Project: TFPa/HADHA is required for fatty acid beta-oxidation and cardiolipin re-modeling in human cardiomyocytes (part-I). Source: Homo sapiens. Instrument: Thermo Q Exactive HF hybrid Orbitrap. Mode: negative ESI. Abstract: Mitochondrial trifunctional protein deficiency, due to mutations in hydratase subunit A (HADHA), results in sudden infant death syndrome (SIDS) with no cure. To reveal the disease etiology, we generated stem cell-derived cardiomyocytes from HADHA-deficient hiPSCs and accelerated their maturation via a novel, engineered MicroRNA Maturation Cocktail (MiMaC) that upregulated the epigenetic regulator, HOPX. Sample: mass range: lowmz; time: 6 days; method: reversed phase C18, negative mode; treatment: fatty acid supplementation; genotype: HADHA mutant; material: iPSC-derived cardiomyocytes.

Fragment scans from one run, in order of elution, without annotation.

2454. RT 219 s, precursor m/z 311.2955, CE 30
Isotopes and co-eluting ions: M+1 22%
<pre>
77.8218/1
311.2956/100
</pre>

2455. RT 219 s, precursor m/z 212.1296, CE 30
<pre>
92.0492/33
136.0426/23
141.0005/33
146.0966/48
148.1121/100
156.0114/24
</pre>

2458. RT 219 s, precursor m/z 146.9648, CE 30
<pre>
72.9979/100
132.9011/100
</pre>

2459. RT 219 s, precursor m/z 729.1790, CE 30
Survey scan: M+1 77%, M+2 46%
<pre>
74.9897/2
91.0209/33
149.0084/32
154.0575/2
165.0399/100
223.0279/26
239.0587/10
259.2486/2
304.2645/2
</pre>

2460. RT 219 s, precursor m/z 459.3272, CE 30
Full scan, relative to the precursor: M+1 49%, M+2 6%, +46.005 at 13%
<pre>
114.8370/1
125.0234/5
165.0547/2
333.3166/6
397.3491/1
459.3271/100
</pre>

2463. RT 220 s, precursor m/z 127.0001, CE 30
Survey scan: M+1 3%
<pre>
78.9502/88
79.8350/95
81.8740/80
88.5458/96
113.7176/100
</pre>

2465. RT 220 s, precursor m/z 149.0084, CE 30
<pre>
74.9894/5
93.0001/4
104.0280/1
147.0006/1
149.0085/100
</pre>

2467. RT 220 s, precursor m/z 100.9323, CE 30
<pre>
76.3244/1
100.9323/100
</pre>

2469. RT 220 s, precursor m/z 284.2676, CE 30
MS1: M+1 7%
<pre>
71.0651/1
71.0693/1
167.8565/1
284.2678/100
</pre>

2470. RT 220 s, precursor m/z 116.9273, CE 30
<pre>
87.0500/1
90.0084/3
99.9245/21
116.9270/100
</pre>

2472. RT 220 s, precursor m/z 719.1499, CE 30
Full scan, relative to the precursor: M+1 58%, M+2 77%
<pre>
79.8030/63
92.7918/59
98.0747/61
135.8920/63
161.7226/62
219.4211/100
308.0276/71
</pre>

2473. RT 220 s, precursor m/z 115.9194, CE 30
<pre>
89.0131/80
99.9249/12
115.9197/100
</pre>

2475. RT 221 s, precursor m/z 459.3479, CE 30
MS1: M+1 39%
<pre>
125.0234/76
165.0551/21
177.8763/2
333.3166/100
371.3676/4
373.3472/2
397.3475/18
415.3582/17
</pre>

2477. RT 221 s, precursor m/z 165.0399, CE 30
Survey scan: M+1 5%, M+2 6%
<pre>
74.9893/3
91.0209/2
92.9999/3
148.9803/1
149.0085/100
165.0399/29
</pre>

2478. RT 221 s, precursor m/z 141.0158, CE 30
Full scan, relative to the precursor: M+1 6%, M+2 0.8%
<pre>
127.7210/26
141.0194/100
</pre>

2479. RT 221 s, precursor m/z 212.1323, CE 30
<pre>
92.0493/29
134.0272/6
136.0426/25
141.0004/31
146.0965/48
148.1121/100
156.0114/19
</pre>

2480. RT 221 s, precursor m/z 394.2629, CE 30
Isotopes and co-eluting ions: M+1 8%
<pre>
116.0408/48
312.2987/100
329.0283/54
390.8615/63
</pre>

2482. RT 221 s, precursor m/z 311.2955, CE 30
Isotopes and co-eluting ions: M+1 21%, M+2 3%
<pre>
77.8218/1
311.2955/100
</pre>

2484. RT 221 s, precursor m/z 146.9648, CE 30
<pre>
84.6352/100
131.4990/94
</pre>

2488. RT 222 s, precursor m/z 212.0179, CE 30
<pre>
92.0493/29
134.0271/6
136.0426/21
141.0004/30
146.0964/44
148.1121/100
156.0115/21
</pre>

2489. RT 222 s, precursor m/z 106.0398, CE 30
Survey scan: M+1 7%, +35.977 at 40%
<pre>
73.8709/3
77.1888/3
98.5016/3
106.0398/100
</pre>

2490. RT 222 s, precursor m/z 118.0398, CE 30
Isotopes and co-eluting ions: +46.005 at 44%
<pre>
91.0290/44
100.9247/33
118.0399/100
</pre>

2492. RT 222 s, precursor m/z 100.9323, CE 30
<pre>
99.9246/78
100.9323/100
</pre>

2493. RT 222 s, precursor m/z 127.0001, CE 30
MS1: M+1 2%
<pre>
80.8821/100
89.5964/95
121.7863/98
</pre>

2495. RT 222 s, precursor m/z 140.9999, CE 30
<pre>
86.9856/100
106.9688/96
</pre>

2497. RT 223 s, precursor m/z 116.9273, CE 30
<pre>
90.0083/4
91.0121/1
99.9246/22
116.9271/100
</pre>

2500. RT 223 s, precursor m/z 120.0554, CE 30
<pre>
83.2570/6
93.1771/6
120.0556/100
</pre>

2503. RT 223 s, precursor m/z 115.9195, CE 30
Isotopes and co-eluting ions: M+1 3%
<pre>
89.0131/77
99.9248/17
115.9197/100
</pre>

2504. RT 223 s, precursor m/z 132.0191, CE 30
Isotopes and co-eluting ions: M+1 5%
<pre>
77.0133/47
87.0212/25
91.0285/100
</pre>

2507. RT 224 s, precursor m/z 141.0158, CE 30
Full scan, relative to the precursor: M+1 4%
<pre>
87.1059/51
93.0721/53
114.0088/67
141.0189/100
</pre>

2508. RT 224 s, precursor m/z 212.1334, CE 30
<pre>
92.0493/27
134.0273/5
136.0427/24
141.0004/29
146.0965/41
148.1121/100
156.0114/19
</pre>

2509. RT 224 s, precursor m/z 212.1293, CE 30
<pre>
92.0493/30
134.0274/7
136.0426/24
141.0004/29
146.0966/42
148.1122/100
156.0113/25
</pre>

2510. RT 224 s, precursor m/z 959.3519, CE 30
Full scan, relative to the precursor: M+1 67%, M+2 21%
<pre>
286.7699/1
332.3140/1
500.4737/2
525.1884/2
567.1979/100
774.4913/2
959.3537/60
</pre>

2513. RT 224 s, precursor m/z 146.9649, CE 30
<pre>
93.8518/87
119.3141/100
</pre>

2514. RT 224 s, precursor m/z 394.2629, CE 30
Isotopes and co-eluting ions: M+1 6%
<pre>
85.1021/80
180.9104/87
258.2794/100
312.1475/81
379.8820/99
</pre>

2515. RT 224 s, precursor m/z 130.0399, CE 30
<pre>
74.5443/11
84.7877/10
89.0132/26
89.8061/12
130.0398/100
</pre>

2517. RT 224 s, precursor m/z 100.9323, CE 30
<pre>
99.9246/73
100.9323/100
</pre>

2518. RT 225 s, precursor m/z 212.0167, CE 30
<pre>
92.0493/31
134.0269/6
136.0428/22
141.0003/26
146.0964/44
148.1121/100
156.0116/18
</pre>

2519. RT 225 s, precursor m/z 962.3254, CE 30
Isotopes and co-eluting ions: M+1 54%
<pre>
105.1415/45
231.0750/47
329.6730/47
568.2029/53
569.1996/100
570.2060/66
</pre>

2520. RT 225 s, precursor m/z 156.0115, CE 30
<pre>
78.9721/2
79.9800/1
92.0493/37
129.0445/3
156.0115/100
</pre>

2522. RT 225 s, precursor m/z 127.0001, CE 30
<pre>
73.7423/100
</pre>

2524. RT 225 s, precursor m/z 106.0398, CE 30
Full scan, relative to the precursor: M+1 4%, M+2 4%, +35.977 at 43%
<pre>
79.0288/4
93.0332/3
106.0399/100
</pre>

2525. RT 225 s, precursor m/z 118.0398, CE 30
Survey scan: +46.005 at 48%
<pre>
91.0291/33
100.9244/13
118.0400/100
</pre>

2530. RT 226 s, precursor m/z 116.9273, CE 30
<pre>
90.0083/2
93.1075/1
99.9246/23
116.9271/100
</pre>

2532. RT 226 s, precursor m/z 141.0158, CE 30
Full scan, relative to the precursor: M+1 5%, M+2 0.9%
<pre>
80.2317/32
82.3607/28
89.9991/30
141.0187/100
</pre>

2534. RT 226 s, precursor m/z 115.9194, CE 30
<pre>
80.0308/7
89.0132/68
99.9241/8
100.0482/9
105.0597/7
115.9196/100
</pre>

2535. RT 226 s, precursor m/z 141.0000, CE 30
<pre>
73.4364/94
79.8280/99
99.1575/91
115.9365/100
136.6906/93
</pre>

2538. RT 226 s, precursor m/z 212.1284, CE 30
<pre>
92.0493/31
134.0271/6
136.0426/25
141.0003/31
146.0965/42
148.1121/100
156.0117/22
</pre>

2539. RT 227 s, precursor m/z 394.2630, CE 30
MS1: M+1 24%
<pre>
80.7523/44
187.5131/44
191.3919/59
214.2830/48
217.6522/100
217.6732/76
370.1797/48
</pre>

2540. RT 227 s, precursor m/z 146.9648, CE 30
<pre>
82.4208/86
133.0170/100
</pre>

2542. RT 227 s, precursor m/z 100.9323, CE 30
<pre>
99.9245/80
99.9460/1
100.9323/100
</pre>

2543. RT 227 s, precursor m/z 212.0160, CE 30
<pre>
92.0493/31
136.0427/20
141.0005/30
146.0966/45
148.1122/100
156.0114/18
</pre>

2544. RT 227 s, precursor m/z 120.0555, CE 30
<pre>
73.6935/5
84.2256/5
93.3681/5
97.8329/6
120.0554/100
</pre>

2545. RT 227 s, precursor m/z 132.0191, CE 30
<pre>
74.7058/21
77.0132/100
91.0287/31
123.2196/22
</pre>

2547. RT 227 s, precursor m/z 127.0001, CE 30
<pre>
110.4737/100
</pre>

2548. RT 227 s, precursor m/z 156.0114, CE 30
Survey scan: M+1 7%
<pre>
79.9800/1
92.0493/35
129.0448/2
156.0115/100
</pre>

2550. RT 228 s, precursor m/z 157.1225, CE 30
<pre>
89.0133/2
93.0530/3
98.9380/33
113.0959/2
113.9251/100
114.9326/3
116.0236/2
130.0402/4
139.0754/2
157.1224/88
</pre>

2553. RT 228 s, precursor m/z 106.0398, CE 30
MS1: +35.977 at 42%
<pre>
87.1629/3
102.2611/2
106.0398/100
</pre>

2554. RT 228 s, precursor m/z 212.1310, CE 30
<pre>
92.0493/29
134.0270/5
136.0426/21
141.0004/31
146.0965/42
148.1122/100
156.0115/20
</pre>

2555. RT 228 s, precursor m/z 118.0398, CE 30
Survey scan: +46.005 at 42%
<pre>
91.0288/77
100.9249/17
118.0400/100
</pre>
